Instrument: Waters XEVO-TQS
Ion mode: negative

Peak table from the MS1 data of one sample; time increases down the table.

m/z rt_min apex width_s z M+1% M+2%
155.110 9.50 1.2e6 18 - - -
97.044 9.50 8.2e5 32 - - -
304.908 9.50 7.6e5 37 - - -
73.036 9.50 5.8e5 16 - - -
256.065 9.50 5.2e5 18 - - -
60.360 9.50 3.7e5 18 - - -
173.036 9.55 2.5e6 47 - - -
194.802 9.55 1.8e6 18 - - -
154.726 9.55 1.5e6 42 - - -
336.979 9.55 1.0e6 18 - - -
155.238 9.55 9.6e5 26 - - -
65.994 9.55 9.4e5 34 - - -
210.934 9.55 6.8e5 29 - - -
336.659 9.55 6.3e5 18 - - -
61.832 9.55 6.0e5 21 - - -
233.276 9.55 4.6e5 24 - - -
174.636 9.55 4.5e5 32 - - -
156.647 9.55 3.7e5 21 - - -
117.339 9.59 1.4e6 71 - - -
233.084 9.59 1.2e6 29 - - -
194.481 9.59 1.2e6 24 - - -
65.161 9.59 4.9e5 47 - - -
194.609 9.64 1.5e6 18 - - -
65.802 9.64 1.3e6 18 - - -
196.658 9.64 1.2e6 63 - - -
155.174 9.64 1.2e6 13 - - -
336.723 9.64 9.6e5 50 - - -
232.892 9.64 9.4e5 21 - - -
337.107 9.64 7.5e5 45 - - -
164.905 9.64 7.0e5 18 - - -
202.868 9.64 5.4e5 24 - - -
118.619 9.64 4.8e5 29 - - -
136.993 9.64 4.4e5 16 - - -
117.211 9.68 2.2e6 26 - - -
167.082 9.68 1.7e6 32 - - -
119.131 9.68 8.5e5 53 - - -
232.699 9.68 7.5e5 24 - - -
196.402 9.68 3.5e5 24 - - -
175.020 9.72 1.7e6 18 - - -
166.634 9.72 1.6e6 29 - - -
195.890 9.72 4.1e5 29 - - -
172.907 9.77 3.6e6 13 - - -
172.779 9.77 3.6e6 18 - - -
116.763 9.77 2.8e6 11 - - -
117.275 9.77 2.5e6 32 - - -
195.186 9.77 2.1e6 18 - - -
116.634 9.77 2.0e6 37 - - -
118.939 9.77 1.7e6 45 - - -
140.770 9.77 1.4e6 13 - - -
190.768 9.77 1.0e6 11 - - -
137.185 9.77 4.5e5 24 - - -
94.675 9.81 2.5e6 16 - - -
194.866 9.81 2.3e6 29 - - -
65.930 9.81 1.1e6 29 - - -
116.442 9.81 8.7e5 26 - - -
194.289 9.81 8.4e5 21 - - -
105.879 9.81 6.5e5 16 - - -
208.693 9.81 4.4e5 21 - - -
191.089 9.86 1.6e6 16 - - -
140.642 9.86 1.1e6 11 - - -
196.786 9.86 8.5e5 24 - - -
96.852 9.86 6.0e5 37 - - -
61.896 9.86 5.9e5 24 - - -
386.780 9.86 5.7e5 24 - - -
166.570 9.90 1.7e6 34 - - -
194.545 9.90 1.2e6 45 - - -
122.012 9.90 1.1e6 11 - - -
233.020 9.90 9.1e5 26 - - -
233.148 9.90 8.0e5 16 - - -
258.690 9.90 7.9e5 26 - - -
227.002 9.90 7.2e5 18 - - -
164.969 9.90 6.9e5 32 - - -
95.124 9.94 2.7e6 24 - - -
140.834 9.94 1.7e6 50 - - -
94.483 9.94 1.7e6 47 - - -
258.818 9.94 1.1e6 16 - - -
197.298 9.94 5.7e5 21 - - -
133.152 9.94 5.5e5 29 - - -
167.402 9.94 4.8e5 37 - - -
217.208 9.99 2.2e6 11 - - -
167.018 9.99 1.3e6 76 - - -
172.971 10.03 3.4e6 13 - - -
172.651 10.03 2.4e6 18 - - -
216.823 10.03 2.0e6 26 - - -
167.210 10.03 1.5e6 21 - - -
195.122 10.03 1.3e6 37 - - -
173.740 10.03 6.9e5 26 - - -
283.015 10.03 5.3e5 18 - - -
166.762 10.08 1.6e6 29 - - -
194.802 10.08 1.6e6 29 - - -
155.046 10.08 1.0e6 37 - - -
65.609 10.08 8.9e5 24 - - -
155.302 10.08 7.4e5 42 - - -
194.353 10.08 6.2e5 24 - - -
274.758 10.08 4.6e5 21 - - -
387.100 10.08 3.6e5 16 - - -
172.459 10.12 2.0e6 26 - - -
116.570 10.12 1.8e6 13 - - -
166.826 10.12 1.5e6 24 - - -
155.174 10.12 1.2e6 29 - - -
